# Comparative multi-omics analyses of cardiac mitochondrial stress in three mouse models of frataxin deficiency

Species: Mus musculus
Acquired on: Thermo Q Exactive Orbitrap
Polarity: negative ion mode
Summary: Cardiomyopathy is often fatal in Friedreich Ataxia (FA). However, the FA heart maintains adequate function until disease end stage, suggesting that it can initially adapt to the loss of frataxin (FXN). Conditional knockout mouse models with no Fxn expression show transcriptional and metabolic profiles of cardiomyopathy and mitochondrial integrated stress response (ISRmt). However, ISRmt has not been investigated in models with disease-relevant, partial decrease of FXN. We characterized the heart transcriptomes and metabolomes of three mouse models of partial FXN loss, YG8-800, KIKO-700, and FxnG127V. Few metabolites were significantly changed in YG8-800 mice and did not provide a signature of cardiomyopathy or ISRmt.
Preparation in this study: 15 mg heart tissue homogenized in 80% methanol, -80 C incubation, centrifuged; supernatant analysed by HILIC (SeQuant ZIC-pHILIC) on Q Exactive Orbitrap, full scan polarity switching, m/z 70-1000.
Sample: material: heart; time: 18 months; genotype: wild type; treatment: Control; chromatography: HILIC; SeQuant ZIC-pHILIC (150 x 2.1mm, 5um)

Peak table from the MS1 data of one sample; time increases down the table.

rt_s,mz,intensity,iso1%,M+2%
762,398.886,1.5e5,-,-
762,134.943,1.1e5,-,-
762,684.831,9.5e4,-,-
762,152.996,6.3e4,-,-
762,175.946,4.3e4,-,-
762,880.784,3.4e4,-,-
762,138.056,3.1e4,-,-
762,73.233,3.0e4,-,-
763,576.898,1.6e5,-,-
763,608.836,7.4e4,-,-
763,496.863,6.7e4,-,-
763,782.808,5.7e4,-,-
763,392.905,5.0e4,-,-
763,194.978,4.5e4,-,-
763,748.907,4.0e4,-,-
763,429.050,3.4e4,-,-
763,149.061,2.8e4,-,-
764,610.799,3.1e5,-,-
764,112.040,2.6e5,-,-
764,338.989,1.8e5,-,-
764,302.968,1.3e5,-,-
764,308.058,9.3e4,-,-
764,287.995,7.4e4,-,-
764,199.170,4.7e4,-,-
764,198.959,4.5e4,-,-
764,138.031,4.5e4,-,-
764,479.924,3.6e4,-,-
764,176.946,3.3e4,-,-
764,292.946,3.2e4,-,-
765,261.038,1.9e5,-,-
765,137.941,1.5e5,-,-
765,190.018,1.3e5,-,-
765,135.045,9.1e4,-,-
765,359.015,8.7e4,-,-
765,320.978,7.4e4,-,-
765,444.033,5.3e4,-,-
765,462.962,5.1e4,-,-
765,260.125,4.2e4,-,-
765,178.051,4.2e4,-,-
765,130.042,3.8e4,-,-
765,706.813,3.7e4,-,-
765,143.046,3.4e4,-,-
765,386.974,3.0e4,-,-
765,96.977,2.9e4,-,-
765,182.009,2.8e4,-,-
767,175.025,1.5e5,-,-
767,204.991,8.3e4,-,-
767,221.067,7.9e4,-,-
767,141.019,6.5e4,-,-
767,223.001,5.7e4,-,-
767,443.054,4.1e4,-,-
767,177.032,3.6e4,-,-
767,154.026,2.5e4,-,-
768,105.019,3.5e5,-,-
768,478.922,2.8e5,-,-
768,552.953,1.5e5,-,-
768,197.895,1.5e5,-,-
768,259.037,8.4e4,-,-
768,380.945,8.2e4,-,-
768,290.000,3.3e4,-,-
768,131.046,2.7e4,-,-
769,364.985,8.0e4,-,-
769,259.011,6.5e4,-,-
769,354.984,5.9e4,-,-
769,289.115,5.7e4,-,-
769,257.007,5.1e4,-,-
770,114.020,2.6e5,-,-
770,154.975,2.0e5,-,-
770,650.930,6.0e4,-,-
770,405.074,5.4e4,-,-
770,201.136,4.1e4,-,-
770,560.140,3.4e4,-,-
770,226.996,3.4e4,-,-
770,162.956,3.3e4,-,-
770,150.042,2.6e4,-,-
772,178.884,8.5e4,-,-
772,455.980,5.9e4,-,-
772,358.948,4.8e4,-,-
772,617.029,3.8e4,-,-
772,314.993,3.7e4,-,-
772,674.875,3.7e4,-,-
772,204.999,2.9e4,-,-
772,527.038,2.7e4,-,-
772,171.041,2.7e4,-,-
772,363.989,2.5e4,-,-
773,127.004,8.6e4,-,-
773,194.900,7.7e4,-,-
773,119.030,3.6e4,-,-
773,324.973,3.6e4,-,-
773,136.033,3.4e4,-,-
773,176.035,2.8e4,-,-
773,139.938,2.8e4,-,-
773,359.159,2.5e4,-,-
774,476.958,1.5e5,-,-
774,574.935,1.4e5,-,-
774,241.060,1.3e5,-,-
774,378.981,7.6e4,-,-
774,252.952,6.6e4,-,-
774,161.009,3.1e4,-,-
774,416.966,2.6e4,-,-
